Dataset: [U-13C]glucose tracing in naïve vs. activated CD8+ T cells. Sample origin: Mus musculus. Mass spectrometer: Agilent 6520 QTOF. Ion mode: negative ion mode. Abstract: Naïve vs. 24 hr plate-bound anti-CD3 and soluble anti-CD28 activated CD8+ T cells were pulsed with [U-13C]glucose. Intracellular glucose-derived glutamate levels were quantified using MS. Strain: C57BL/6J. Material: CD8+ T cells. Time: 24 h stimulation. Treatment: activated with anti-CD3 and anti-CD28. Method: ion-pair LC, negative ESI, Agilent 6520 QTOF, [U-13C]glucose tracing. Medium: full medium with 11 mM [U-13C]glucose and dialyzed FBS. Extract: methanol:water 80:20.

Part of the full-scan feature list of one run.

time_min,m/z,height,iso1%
6.53,800.706,4.3e3,-
6.53,702.730,2.6e3,-
6.53,154.928,2.2e3,-
6.53,653.742,2.1e3,-
6.53,844.679,1.4e3,-
6.53,1035.602,1.2e3,-
6.53,975.628,1.2e3,-
6.53,560.789,3.9e3,-
6.53,669.761,3.6e3,-
6.53,489.818,3.4e3,-
6.53,631.762,2.7e3,-
6.53,1024.615,2.6e3,-
6.53,691.741,2.6e3,-
6.53,822.690,2.5e3,-
6.53,811.702,2.2e3,-
6.53,871.684,1.9e3,-
6.53,953.641,1.8e3,-
6.53,1062.609,1.6e3,-
6.53,340.859,1.5e3,-
6.53,893.664,1.5e3,-
6.53,675.804,1.5e3,-
6.53,1013.618,1.4e3,-
6.53,1073.598,1.4e3,-
6.53,593.849,1.3e3,-
6.53,1144.579,1.2e3,-
6.53,686.787,1.2e3,-
6.53,669.757,4.1e3,-
6.53,980.647,3.5e3,-
6.53,789.717,3.3e3,-
6.53,467.838,2.8e3,-
6.53,1002.632,2.8e3,-
6.53,909.677,2.6e3,-
6.53,871.674,2.2e3,-
6.53,931.660,2.1e3,-
6.53,991.642,1.6e3,-
6.53,1051.618,1.4e3,-
6.54,767.736,4.5e3,-
6.54,827.716,4.5e3,27
6.54,778.726,3.7e3,-
6.54,729.737,3.6e3,-
6.54,849.697,3.1e3,-
6.54,898.682,3.0e3,-
6.54,969.657,2.4e3,-
6.54,1029.636,2.2e3,-
6.54,920.662,2.2e3,-
6.54,1100.607,2.0e3,-
6.54,1040.632,1.8e3,-
6.54,1089.618,1.6e3,-
6.54,893.348,1.4e3,-
6.54,918.679,1.2e3,-
6.54,1060.619,1.2e3,-
6.54,958.665,4.6e3,-
6.54,947.675,4.3e3,-
6.54,887.694,4.2e3,-
6.54,285.057,3.6e3,-
6.54,1007.655,3.6e3,-
6.54,1078.625,3.3e3,-
6.54,1067.632,2.9e3,-
6.54,1018.643,2.4e3,-
6.54,896.696,1.7e3,-
6.54,1138.602,1.7e3,-
6.54,976.663,1.6e3,-
6.54,856.711,1.5e3,-
6.54,1136.613,1.4e3,-
6.54,911.348,1.4e3,-
6.54,904.021,1.4e3,-
6.54,1016.653,1.3e3,-
6.54,1187.589,1.3e3,-
6.54,1149.596,1.3e3,-
6.54,951.337,1.3e3,-
6.54,824.050,1.2e3,-
6.54,991.325,1.2e3,-
6.55,318.877,4.6e3,-
6.55,1176.604,3.2e3,-
6.55,929.357,1.7e3,-
6.55,505.837,1.5e3,-
6.55,882.045,1.5e3,-
6.55,218.933,1.5e3,-
6.55,1209.259,1.2e3,-
6.55,436.870,2.1e3,-
6.55,626.803,1.4e3,-
6.56,675.798,3.0e3,-
6.56,615.815,2.3e3,-
6.56,1092.672,1.9e3,-
6.56,855.741,1.9e3,-
6.56,292.927,1.8e3,-
6.56,904.729,1.4e3,-
6.56,724.789,1.3e3,-
6.56,1060.010,2.8e3,-
6.56,178.941,2.7e3,-
6.56,556.833,2.2e3,-
6.57,248.078,3.9e3,-
6.57,114.027,3.3e3,-
6.57,318.875,3.2e3,-
6.57,284.057,2.8e3,-
6.57,996.659,2.0e3,-
6.57,289.059,1.6e3,-
6.57,290.062,1.2e3,-
6.57,250.086,1.2e3,-
6.58,516.825,4.6e3,-
